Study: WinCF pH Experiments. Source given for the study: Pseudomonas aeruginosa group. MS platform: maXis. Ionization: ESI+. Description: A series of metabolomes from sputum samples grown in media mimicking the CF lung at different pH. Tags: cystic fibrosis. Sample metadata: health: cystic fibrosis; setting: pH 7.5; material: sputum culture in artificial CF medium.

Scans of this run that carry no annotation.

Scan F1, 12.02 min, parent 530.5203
intense: m/z 528.5455	530.5242
moderate: m/z 107.0722	498.6060	293.2915	166.0950	179.1800	193.0068	499.4999	165.0413

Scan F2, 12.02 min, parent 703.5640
intense: m/z 184.0703
moderate: m/z 185.0742	282.3290	588.5084	523.6897	510.5407	46.9082	125.0908	136.1147	333.3139

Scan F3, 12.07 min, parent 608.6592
intense: m/z 282.3144	283.3134	608.6682
moderate: m/z 264.2671	520.5783	300.2856	282.2719	284.2972	99.0906	605.6035

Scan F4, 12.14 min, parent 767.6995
intense: m/z 260.1628
moderate: m/z 261.1682	258.1444
faint: m/z 184.0715	262.1652	508.5522	725.4997	124.0845	482.5306	511.5604

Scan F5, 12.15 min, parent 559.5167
intense: m/z 559.5117
moderate: m/z 556.5858	166.0926	557.5869	491.3088	526.3264	277.1449	134.1057	464.5086	163.0034

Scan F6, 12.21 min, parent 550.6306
intense: m/z 550.6330	508.5512	282.3163	254.2835
moderate: m/z 492.5495	226.2560	509.5455	464.5180	283.3209	493.5519

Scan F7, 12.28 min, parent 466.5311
intense: m/z 466.5320
faint: m/z 242.2831	254.2821	214.2476	450.4992	162.0988	402.0991	221.1118	372.2577	401.2665

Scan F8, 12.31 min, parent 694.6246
intense: m/z 694.6298
moderate: m/z 691.5932	692.4850	188.1174	538.5858	525.5782	184.1240	152.1140	120.9689	569.9513

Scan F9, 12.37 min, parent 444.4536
intense: m/z 444.4536
moderate: m/z 148.0933	169.1018	299.1608	259.1695	426.3900	195.0265	422.0870	147.0767
faint: m/z 231.0877

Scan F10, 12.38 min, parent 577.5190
intense: m/z 282.3160	254.2825	492.5497
moderate: m/z 256.2561	577.5211	268.3222	268.3023	309.2492	125.1494	278.2476

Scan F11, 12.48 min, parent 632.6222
intense: m/z 124.0859
moderate: m/z 125.0826	264.2629	282.2807	123.0912	265.2750	54.0253	250.2600	396.7298	98.0687

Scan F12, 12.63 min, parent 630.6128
intense: m/z 264.2626	124.0845
moderate: m/z 123.0916	282.1469	262.2471	266.2830	181.2009	333.1814	440.2547	367.3788

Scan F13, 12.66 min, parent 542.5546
intense: m/z 539.5934	540.5943
moderate: m/z 542.5623	283.3182	539.6709	380.4233	265.2759
faint: m/z 282.3154	287.3043	264.2644

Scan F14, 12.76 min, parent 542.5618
intense: m/z 539.5932	540.6012
moderate: m/z 265.2674	542.5657	283.3182	286.3085	287.3170
faint: m/z 540.5369	282.2881	522.5804

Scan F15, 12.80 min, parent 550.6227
intense: m/z 550.6251	282.3140	254.2811
moderate: m/z 492.5491	464.5172	283.3102	465.5170	226.2485	270.2734	270.3121

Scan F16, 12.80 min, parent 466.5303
intense: m/z 466.5294
moderate: m/z 240.2625	242.2781	270.2704	296.3381	221.0553	230.1400	111.0962	124.0689	424.4756

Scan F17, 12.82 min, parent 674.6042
intense: m/z 674.5969
moderate: m/z 672.6121	670.5947	671.6058	292.2979	634.5772	617.5103	143.0807	232.0917	310.3124

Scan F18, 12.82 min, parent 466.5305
intense: m/z 466.5331
moderate: m/z 271.3180	115.0740	229.1515	433.3957	111.0478	289.2426
faint: m/z 268.2913	255.2895	264.2563

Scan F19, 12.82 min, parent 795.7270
intense: m/z 260.1624
moderate: m/z 261.1642	536.5758
faint: m/z 259.1568	494.5777	522.5927	258.1503	262.1683	184.0806	260.2209

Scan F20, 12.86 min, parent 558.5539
intense: m/z 558.5561
moderate: m/z 556.5705	555.5698	102.0647
faint: m/z 544.1396	227.2477	518.3159	150.9930	166.0933	520.6128

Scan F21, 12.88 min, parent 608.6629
intense: m/z 282.3125
moderate: m/z 270.3072	283.3123	538.5898	264.2638	608.6575	266.2748	520.5793	296.3365	539.5979

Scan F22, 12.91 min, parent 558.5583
intense: m/z 558.5593
moderate: m/z 556.5727	555.5715	261.1713	120.9869
faint: m/z 120.9672	108.0898	461.9432	287.3138	158.9599

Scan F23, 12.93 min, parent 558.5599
intense: m/z 558.5611
moderate: m/z 556.5817
faint: m/z 272.2617	555.5740	123.1221	271.3283	485.3438	363.2382	124.0901	272.3141

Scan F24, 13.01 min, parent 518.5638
intense: m/z 518.5655	124.0891	270.3103	516.5531	146.9132	268.3020	111.1236	471.3631
moderate: m/z 264.2667	122.9954

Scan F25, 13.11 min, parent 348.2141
intense: m/z 230.1400
moderate: m/z 231.1364	148.0847	248.1547	206.1423	124.0965	149.1046
faint: m/z 149.0682	292.1448	164.9284

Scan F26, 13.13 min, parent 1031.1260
intense: m/z 494.5657	495.5614
moderate: m/z 173.0770	420.8707	496.5428	958.5441	494.6799	197.1251	444.9723	474.0543

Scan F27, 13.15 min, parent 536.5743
intense: m/z 536.5742
moderate: m/z 282.2730	481.5112	319.0723	327.1580	339.2877
faint: m/z 158.9634	398.3491	282.3098	145.1069

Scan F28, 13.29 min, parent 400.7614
intense: m/z 184.0734
moderate: m/z 357.2306	337.2050	339.2194	256.0014	206.0527	371.7691	362.2531	379.2429	293.1507

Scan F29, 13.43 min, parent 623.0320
intense: m/z 623.0264	477.9965	540.0164	558.0169	456.0123	279.0327	474.7635	250.9494
moderate: m/z 488.5046	393.9517

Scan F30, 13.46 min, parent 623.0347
intense: m/z 623.0358	539.9985	393.9630
moderate: m/z 541.0043	486.7833	337.0992	477.9807	488.8159	472.9196	285.1249
